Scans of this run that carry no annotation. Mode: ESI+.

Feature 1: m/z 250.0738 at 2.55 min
97.0297 13
107.0484 15
111.0782 14
161.0073 15
176.0305 15
182.9870 14
184.0567 20
193.0611 28
201.0044 34
202.9483 13
215.0132 14
229.0939 14
237.0245 32
250.0777 100

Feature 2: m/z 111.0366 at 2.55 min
88.0229 100
90.0035 16
96.0066 27

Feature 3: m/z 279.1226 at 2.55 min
101.0916 36
120.0873 43
166.0855 32
174.0692 89
182.0647 66
183.0330 35
189.1229 38
199.0408 31
209.0110 31
219.0520 53
238.0670 33
266.0774 31
270.9138 40
279.1264 100

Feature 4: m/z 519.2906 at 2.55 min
145.0795 40
167.0731 34
233.9611 47
330.9791 38
392.8082 31
453.9452 31
455.2150 31
498.4962 32
499.1524 38
507.4933 100
508.0009 51
508.5054 34
516.5007 45
519.2976 95

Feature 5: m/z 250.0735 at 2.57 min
97.0280 10
107.0485 34
115.0739 10
158.9973 13
182.9927 12
184.0543 33
188.9991 9
193.0603 15
219.0161 19
223.0584 9
229.1633 9
237.0320 23
241.0721 13
250.0773 100

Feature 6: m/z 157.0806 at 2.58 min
84.9614 7
86.1221 9
102.9676 5
106.9622 12
133.9709 5
138.9954 13
139.0732 6
157.0839 100

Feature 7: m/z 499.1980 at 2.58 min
189.0385 6
207.0559 4
233.0694 14
251.0809 8
277.0932 9
321.1294 5
365.1423 5
409.1720 7
410.1751 4
437.2279 5
453.1998 100
454.2009 29
497.2611 4
499.1991 5

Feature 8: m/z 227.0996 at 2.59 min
121.0680 1
123.0381 1
139.0509 2
161.0624 12
163.0290 2
174.0767 2
183.0771 9
189.0416 5
196.0786 2
203.0209 1
205.0882 25
207.0530 4
215.0690 1
227.1031 100

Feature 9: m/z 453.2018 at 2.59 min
102.0449 1
137.0974 2
233.0650 2
260.0749 1
294.9092 2
301.1584 2
313.1611 2
348.3048 1
354.2835 3
359.8683 1
393.2080 2
443.2281 2
451.2137 27
453.2076 100

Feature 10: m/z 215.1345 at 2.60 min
120.0868 31
154.1215 100
155.0236 4
162.9545 38
172.1322 77
197.1301 29
205.0790 40
213.0844 11
215.1360 27

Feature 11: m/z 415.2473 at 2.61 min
133.0840 69
177.1107 100
179.1266 35
208.0487 25
239.1507 22
241.0074 23
258.9123 25
281.0814 24
283.1652 27
301.1439 47
371.2245 39
399.2236 28
400.1219 22
402.1770 24

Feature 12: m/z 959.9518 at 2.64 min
157.0772 60
365.0647 56
414.2415 57
478.2410 77
537.1377 58
565.9238 73
678.1419 65
694.9890 93
695.4009 62
776.0369 63
787.7147 84
800.3873 68
886.2750 67
956.8074 100

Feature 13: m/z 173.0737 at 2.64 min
95.0851 80
109.1076 94
115.9642 100
134.9734 31
136.9333 90
138.9611 69

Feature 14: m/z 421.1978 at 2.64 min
176.0534 11
181.0473 12
201.1251 16
233.1256 12
321.0558 12
334.1324 11
335.1675 12
336.4130 13
337.1221 24
379.9444 16
389.3702 13
395.6884 11
401.2297 11
421.2003 100

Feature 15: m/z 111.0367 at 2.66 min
87.0071 32
88.0226 100
99.0106 19
99.8780 31
109.0330 46

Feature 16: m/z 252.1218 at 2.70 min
89.0597 8
127.0317 9
157.0574 8
163.0597 10
175.0481 15
193.0666 7
193.9456 11
198.9375 9
199.9282 8
204.9169 11
211.0435 12
216.9380 12
219.0802 20
234.9515 100

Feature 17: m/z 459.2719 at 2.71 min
89.0587 14
99.0408 4
133.0859 50
134.0836 3
177.1127 36
221.1385 12
283.1725 7
327.2025 5
370.3640 3
371.2216 11
391.1131 4
415.2638 9
441.2708 4
459.2782 100

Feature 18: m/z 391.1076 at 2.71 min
113.1282 43
160.9361 39
193.0871 40
199.0628 45
209.9806 40
220.1004 39
228.0671 52
249.1134 69
251.1275 100
319.0872 43
319.1356 43
320.0963 60
326.0550 40
373.2030 39

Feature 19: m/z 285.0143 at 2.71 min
92.0494 8
96.0415 11
105.0697 13
108.0445 39
130.0231 7
156.0107 100
159.0810 9
175.1068 8
190.9999 9
213.9639 10
239.1582 8
267.1443 12
276.9610 11
283.1492 12

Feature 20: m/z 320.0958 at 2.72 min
106.0453 25
145.1180 21
165.0323 29
167.0683 100
185.1111 26
187.0765 31
195.0096 28
217.0774 27
219.0584 23
236.1160 22
249.1072 60
270.0011 24
271.0421 21
297.1232 25

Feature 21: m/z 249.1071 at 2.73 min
115.0565 69
147.0767 71
157.0624 61
159.0778 100
161.0967 77
173.0398 43
189.0890 50
198.0681 61
198.0881 43
199.0757 47
205.0774 46
213.1729 48
219.0992 55
231.0519 50

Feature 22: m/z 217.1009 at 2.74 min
129.0378 3
129.0533 4
156.0097 3
158.0869 5
173.0917 4
175.0836 6
179.0645 5
186.0649 5
189.0911 5
215.0520 1
217.1046 100

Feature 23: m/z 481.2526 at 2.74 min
116.0208 65
133.0804 59
156.0128 62
271.1202 60
314.1156 100
316.0631 66
318.0923 62
320.1054 80
332.8740 84
392.8267 83
411.9445 67
412.8621 63
457.8232 90
464.0112 63

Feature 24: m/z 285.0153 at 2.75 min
92.0477 14
108.0452 23
130.0185 15
134.0869 8
156.0094 100
217.1228 10
220.0423 9
221.0371 10
230.0120 10
237.0389 8
242.9633 9
266.0789 8
267.1412 16
269.1944 7

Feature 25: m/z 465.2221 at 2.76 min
153.1267 76
211.0611 81
221.0977 88
289.1003 100
331.0787 63
337.1619 81
343.9447 79
364.9609 70
368.8873 68
374.8226 66
392.8210 88
428.8324 86
443.7921 91
448.2154 64

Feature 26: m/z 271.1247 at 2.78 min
161.0657 17
174.0705 11
183.0791 26
189.0416 12
196.0826 12
205.0873 8
207.0539 18
227.1027 30
231.0495 10
233.0697 26
234.9454 8
240.1040 8
249.1163 100
251.0772 10

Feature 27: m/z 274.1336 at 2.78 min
89.0594 21
133.0824 23
149.0390 34
175.0523 22
193.0638 83
194.0719 22
213.1853 24
219.0779 100
220.1065 27
234.9415 20
250.1261 34
257.1766 21
263.0491 22
263.1088 61

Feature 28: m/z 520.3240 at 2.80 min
89.0599 7
133.0858 18
177.1129 13
239.1469 3
283.1794 3
328.2086 3
358.6855 3
415.2572 5
503.3049 89
504.3091 16
507.5056 7
508.0021 3
520.3306 100

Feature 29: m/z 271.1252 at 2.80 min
158.0893 16
189.0419 14
196.0860 40
200.9398 18
205.0898 25
207.0526 11
227.0229 14
232.0663 19
234.9455 31
237.0378 18
249.1125 100
251.0741 14
259.0797 11
261.0300 21

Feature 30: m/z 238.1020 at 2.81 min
120.0811 60
121.0804 11
146.1020 18
154.0880 14
166.0867 13
171.0336 4
191.0575 12
192.1017 100
209.0704 10
219.0505 29
219.9324 13
220.0616 11
220.1105 26

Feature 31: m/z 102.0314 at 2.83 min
84.9580 42
88.0222 100
97.0267 40
100.0339 41
100.1066 6

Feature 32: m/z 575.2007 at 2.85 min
187.0734 6
211.0768 6
279.0943 6
301.9093 7
380.9938 6
440.6863 6
504.8549 6
506.1797 10
506.6917 6
529.7994 6
568.8022 7
572.2089 18
572.3221 100
573.3425 23

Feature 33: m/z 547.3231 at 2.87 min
89.0596 28
131.0691 6
133.0852 62
134.0891 6
175.0967 6
177.1111 36
221.1384 23
265.1618 5
283.1782 9
327.2036 7
459.2787 8
503.3097 4
545.2019 5
547.3302 100

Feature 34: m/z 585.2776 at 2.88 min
155.1198 9
179.0564 6
189.0858 7
293.1322 10
331.0059 10
331.2126 7
350.8762 8
397.1089 9
415.0270 6
497.3470 7
525.2785 10
526.2910 9
583.2898 48
585.2855 100

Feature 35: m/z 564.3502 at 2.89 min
89.0625 68
133.0850 100
167.0658 50
177.1060 45
200.0674 45
225.0686 45
255.0239 46
446.9688 57
468.1343 49
476.4306 54
488.8860 53
503.1984 50
547.3199 61
562.2071 63

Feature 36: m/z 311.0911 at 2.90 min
156.0760 27
167.0665 27
191.0516 22
201.0848 27
227.9055 35
229.0090 22
260.9077 26
272.9864 22
276.9039 37
281.0834 31
285.0132 32
296.0944 36
309.1950 22
311.0905 100

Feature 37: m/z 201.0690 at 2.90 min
116.9308 5
137.0952 9
156.9762 12
159.0867 8
178.9787 16
183.0851 11
184.9680 16
201.0720 100

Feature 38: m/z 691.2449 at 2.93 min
181.0496 70
259.0894 90
365.1419 84
369.0484 81
426.1640 81
501.7636 100
517.9490 68
545.2520 78
546.3018 80
547.5276 66
566.0734 80
570.3523 87
591.1671 88
645.1531 75

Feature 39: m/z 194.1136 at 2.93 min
113.9688 18
152.0906 11
174.9835 52
176.9810 100

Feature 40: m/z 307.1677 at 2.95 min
89.0592 76
133.0866 73
135.0997 16
166.0844 28
177.1127 47
181.0485 22
210.8983 15
265.9736 14
283.1720 28
284.1779 15
285.1586 15
289.1951 19
305.1558 100
307.1634 15

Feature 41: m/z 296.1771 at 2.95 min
89.0570 90
98.9741 23
133.0856 100
154.9868 25
155.1002 27
167.0647 23
177.1121 72
181.0504 30
202.1025 19
202.9238 22
221.1334 20
222.1423 20
265.1592 22
276.0894 25

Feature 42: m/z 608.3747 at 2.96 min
133.0835 18
177.1175 18
177.1431 24
191.0882 20
221.1330 20
235.0242 17
395.3693 25
451.9028 17
474.3188 22
536.2557 19
547.6532 21
591.3608 100
592.3572 71
593.6641 23

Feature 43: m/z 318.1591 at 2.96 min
145.0126 13
157.0939 39
161.0110 21
177.0055 33
181.0460 17
196.9120 20
246.9066 21
256.0757 14
277.0252 16
280.9032 18
283.1768 19
297.0783 14
316.1790 15
318.1638 100

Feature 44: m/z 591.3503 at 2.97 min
117.0958 33
133.0844 100
133.1124 30
175.0939 58
211.0993 34
221.1394 34
237.0752 31
309.0678 33
318.1792 44
429.9633 31
456.8644 33
527.1528 34
567.6740 41
571.1468 32

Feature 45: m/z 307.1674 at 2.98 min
101.1022 42
125.0974 29
127.0733 42
133.0853 35
214.9269 33
224.9983 39
237.1078 24
272.8817 46
288.0410 23
288.9245 38
290.9554 21
293.0768 32
299.8995 41
305.1633 100

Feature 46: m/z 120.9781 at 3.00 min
84.9596 100
102.9712 35
120.9806 37

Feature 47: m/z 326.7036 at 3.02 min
89.0604 96
133.0840 100
135.0986 21
168.1246 24
177.1110 93
185.0303 20
206.0703 20
221.1378 57
240.0791 55
265.1653 22
283.1694 41
297.0966 31
306.1025 21
318.1908 47

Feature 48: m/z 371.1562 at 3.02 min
87.0488 9
115.0399 10
131.0731 7
207.0529 8
213.9559 9
251.0831 13
262.2074 7
277.0962 25
321.1255 9
321.8826 7
326.1439 9
337.1693 15
348.1610 100
348.6646 21

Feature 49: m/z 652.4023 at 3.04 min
87.0410 5
133.0873 11
153.1877 4
175.0349 5
177.1128 4
181.0472 7
330.1688 6
332.1306 5
350.0451 5
424.3601 5
544.9675 6
604.4085 6
635.3828 23
652.4086 100

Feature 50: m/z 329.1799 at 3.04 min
89.0588 100
139.0554 59
166.0898 86
183.1003 55
184.0761 55
207.9269 55
214.9957 49
224.0816 48
238.0932 46
259.9091 52
312.2135 44
312.9359 61
318.9325 83
327.1993 78

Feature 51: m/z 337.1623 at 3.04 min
89.0615 52
121.0631 70
133.0891 96
165.0987 70
188.0992 92
239.2421 84
240.8908 60
242.8988 75
255.0394 50
269.9033 51
276.1457 79
291.2722 100
298.1539 58
329.6888 76

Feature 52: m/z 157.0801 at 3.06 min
102.9700 3
123.0768 2
129.0917 3
141.0910 2
142.9850 3
147.9893 2
157.0831 100

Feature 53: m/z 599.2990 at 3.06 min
167.0673 24
173.0622 13
180.0845 23
181.0449 16
205.0840 51
217.0877 11
235.0916 18
247.0925 14
265.1044 100
315.0868 12
371.1524 19
383.1558 17
401.1612 19
599.3019 80

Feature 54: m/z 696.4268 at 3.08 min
89.0586 30
111.0426 5
133.0845 53
175.1005 8
177.1094 48
265.1662 5
309.1871 11
485.3701 5
532.3297 4
591.3690 4
635.3736 5
679.4117 100
680.4119 22
681.4150 8

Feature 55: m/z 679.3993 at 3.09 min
89.0571 17
133.0864 15
175.0944 9
177.1101 7
265.1606 13
283.0833 8
309.1664 6
399.2421 7
448.3271 10
485.2929 7
580.8416 6
586.6010 11
675.0453 7
679.4082 100

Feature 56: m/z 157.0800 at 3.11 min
85.0632 3
95.0871 3
111.1098 1
123.0781 2
124.9742 7
157.0826 100

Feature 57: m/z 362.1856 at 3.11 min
181.0413 13
182.0728 27
217.1053 27
227.0190 13
245.0683 60
254.9052 29
263.0773 35
304.1621 19
332.1480 41
333.1989 14
349.8668 24
354.9429 32
360.1821 15
362.1868 100

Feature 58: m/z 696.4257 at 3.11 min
108.0577 64
224.1050 67
323.1047 71
376.0622 100
420.9753 87
433.2081 87
492.1255 72
524.3975 73
569.4461 68
597.5483 87
605.4438 87
659.3115 75
674.8509 100
688.3340 75

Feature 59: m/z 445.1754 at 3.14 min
157.0808 11
241.1079 10
251.0775 12
265.1617 11
336.0864 10
337.1710 11
350.8916 11
356.1458 14
370.1750 10
381.2141 15
390.9095 11
393.0650 12
400.6595 15
445.1790 100

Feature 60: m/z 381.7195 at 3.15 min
89.0593 100
133.0857 59
144.0797 42
166.0894 25
177.1120 69
205.0980 17
207.0544 23
221.1361 20
232.1251 33
233.0671 38
251.0771 32
277.0998 19
373.2098 65
373.7118 33

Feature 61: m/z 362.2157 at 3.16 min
89.0584 66
124.0818 10
133.0858 100
135.1139 7
151.0975 7
167.0712 8
177.1123 43
181.0483 6
199.1263 14
221.1376 9
258.8621 6
283.1745 26
301.0331 7
320.0864 8

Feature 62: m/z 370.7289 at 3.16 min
87.0346 15
89.0589 81
133.0855 100
134.0905 22
144.0771 16
166.0902 19
177.1073 51
221.1389 29
228.0596 16
265.1723 16
320.9198 18
362.2270 15
369.0136 16
369.1967 15

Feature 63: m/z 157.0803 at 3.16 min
97.9883 2
115.9679 4
123.0825 4
125.9691 4
133.9789 5
157.0822 100

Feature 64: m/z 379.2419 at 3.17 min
103.0397 49
133.0840 100
177.1102 49
184.1022 48
222.1395 48
249.1098 44
277.1030 56
291.0410 46
317.1219 48
359.1842 50
361.0833 52
367.1184 58
373.2072 64
377.1958 46

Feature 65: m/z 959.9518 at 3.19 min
186.1188 38
219.0622 45
422.1315 29
461.1328 34
530.1328 40
613.5835 39
679.2020 47
717.3428 49
796.9091 36
860.8227 27
866.6001 34
904.1998 38
956.8825 61
959.9570 100

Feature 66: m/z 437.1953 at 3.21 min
189.0397 8
207.0512 10
233.0692 9
251.0804 29
277.0927 9
370.1683 9
370.6803 8
403.2120 31
403.7043 20
404.2081 10
406.2195 12
414.1967 100
414.7008 37
415.2145 7

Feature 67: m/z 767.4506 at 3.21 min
131.0698 88
133.0841 100
136.0724 66
221.1357 57
309.1874 58
382.2444 61
402.1022 62
415.2473 83
440.9549 66
501.2828 63
542.7957 89
659.0806 99
675.7075 61
765.6232 59

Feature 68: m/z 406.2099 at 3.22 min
89.0593 9
133.0862 8
134.0921 3
177.1093 2
210.1146 4
213.8921 2
255.1473 2
283.1713 5
381.6945 3
388.8856 3
395.2291 4
395.7316 8
403.7085 8
406.2153 100

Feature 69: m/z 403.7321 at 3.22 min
89.0599 67
133.0842 100
144.0764 20
168.1054 20
175.0924 21
178.1182 16
189.0498 18
218.0943 19
232.1306 16
241.0790 15
248.1115 17
304.3364 21
395.2240 35
402.1445 18

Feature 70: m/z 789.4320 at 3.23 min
266.9873 10
333.1249 7
388.9061 9
413.2008 10
504.4488 10
539.7181 12
541.7014 7
597.6428 6
646.0519 9
655.1161 7
683.9362 8
691.0172 7
738.0883 9
789.4386 100

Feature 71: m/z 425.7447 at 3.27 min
89.0588 100
103.0476 12
133.0860 49
177.1086 45
181.0508 13
188.1031 26
208.1421 12
232.1294 26
254.1424 11
277.0929 14
283.1741 13
331.1676 13
403.2027 12
417.2361 31

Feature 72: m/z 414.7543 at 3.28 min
89.0566 54
91.0739 17
113.0928 17
133.0853 100
144.0723 22
177.1092 34
210.1138 42
212.1410 17
233.0773 18
244.8457 17
292.0855 20
354.0636 20
372.0873 18
406.2418 26

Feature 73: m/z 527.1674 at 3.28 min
181.0486 100
182.0524 9
185.0806 33
186.0840 4
199.0600 15
209.0783 3
325.0939 6
343.0990 24
525.1976 4

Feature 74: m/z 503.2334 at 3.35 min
189.0416 13
207.0532 14
233.0687 20
251.0785 17
277.0930 19
370.1761 9
436.2113 9
469.2489 40
469.7462 33
470.2502 10
472.2576 25
480.2394 100
480.7398 61
481.2409 13

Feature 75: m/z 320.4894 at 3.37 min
133.0840 67
145.0518 83
157.0526 89
175.0872 69
238.1038 82
239.1497 56
262.1241 100
263.8804 56
275.1496 93
279.0984 58
283.1529 80
290.1415 62
290.8947 69
302.9235 81

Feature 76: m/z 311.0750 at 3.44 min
92.0480 3
108.0425 18
109.0474 4
127.0479 8
154.0612 7
155.0679 5
156.0101 54
156.0755 100
157.0796 10
173.0574 7
218.0210 13
230.0772 5
236.0304 7
245.1024 24

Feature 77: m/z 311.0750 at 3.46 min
108.0426 18
120.0162 19
126.0629 16
137.1410 24
155.1059 6
156.0067 3
175.1587 3
177.0850 17
191.0221 15
218.0168 19
219.0265 3
245.1069 36
311.0777 100

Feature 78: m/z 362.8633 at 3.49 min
89.0588 100
102.0431 20
133.0858 88
142.0906 25
177.1085 93
221.1416 35
233.0674 26
240.1078 23
251.0939 26
262.1222 27
277.0928 25
283.1725 42
321.1171 37
342.8485 20

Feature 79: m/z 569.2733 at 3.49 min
133.0832 52
177.1099 20
233.0673 37
277.0998 19
303.1065 22
306.1501 31
416.1504 27
535.2901 28
535.7862 36
538.2994 36
538.7787 27
546.2827 100
547.2790 21
560.3128 28

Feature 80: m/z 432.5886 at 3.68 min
87.0419 8
89.0587 59
102.0660 17
124.0834 5
133.0843 100
155.0981 9
175.0936 7
177.1094 52
178.1157 8
199.1197 5
221.1376 11
265.1635 11
283.1740 19
371.2260 10

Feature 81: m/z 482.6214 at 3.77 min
89.0588 44
124.0797 8
133.0853 100
155.0970 8
177.1101 69
178.1139 10
188.1018 11
209.1105 6
210.1161 7
221.1361 14
239.1524 7
283.1724 14
305.1560 6
327.2058 8

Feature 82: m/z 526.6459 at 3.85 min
87.0417 11
89.0594 79
117.0897 14
133.0847 100
146.0923 12
166.0870 13
175.0990 13
177.1099 37
178.1152 11
199.1257 10
212.1315 14
221.1324 11
283.1746 18
415.2463 10

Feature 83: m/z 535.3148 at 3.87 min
89.0588 84
124.0798 13
133.0863 100
174.0703 12
175.0921 33
177.1103 62
221.1360 26
221.1988 14
277.0909 14
434.7288 12
444.9890 14
470.9682 16
505.5255 22
518.8926 16

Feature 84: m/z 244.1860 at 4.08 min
163.1464 4
180.1751 8
226.1789 100
226.2306 5
227.1848 12
244.1885 8

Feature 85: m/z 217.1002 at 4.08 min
84.9484 5
177.0290 8
192.9778 6
209.9501 9
217.1037 100

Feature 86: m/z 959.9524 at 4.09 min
298.1253 33
308.9947 39
316.8429 31
354.0657 33
485.9552 47
581.1987 32
628.7075 38
641.3620 39
727.6656 47
855.6291 40
873.9307 44
896.5502 50
941.5978 33
959.9652 100

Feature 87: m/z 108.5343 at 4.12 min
90.5258 19
96.0105 32
98.5107 100
108.5364 23

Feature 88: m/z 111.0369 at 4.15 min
79.0193 32
88.0232 100
89.0004 29
97.0312 21
99.0151 26

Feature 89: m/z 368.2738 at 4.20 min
135.1143 38
159.1154 36
160.0938 69
211.9512 42
217.1140 37
225.0536 29
230.9253 44
321.1157 28
322.0861 33
324.9231 42
327.0210 31
331.9129 32
338.8984 39
368.2747 100

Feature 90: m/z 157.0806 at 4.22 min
116.9258 27
125.0527 31
157.0837 100

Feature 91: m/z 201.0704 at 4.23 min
95.0836 19
114.0925 19
123.1106 16
132.0852 12
134.0489 5
159.9985 19
165.1350 15
183.1563 16
194.9105 12
201.0740 100

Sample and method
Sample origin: Homo sapiens
MS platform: maXis
Preparation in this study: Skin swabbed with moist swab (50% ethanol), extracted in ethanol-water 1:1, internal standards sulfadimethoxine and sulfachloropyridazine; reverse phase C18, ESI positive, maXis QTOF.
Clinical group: healthy
Material: facial skin swab
Method: C18 reverse phase, ESI positive, maXis
Extract: ethanol-water 1:1
Dataset: Shiseido skin samples
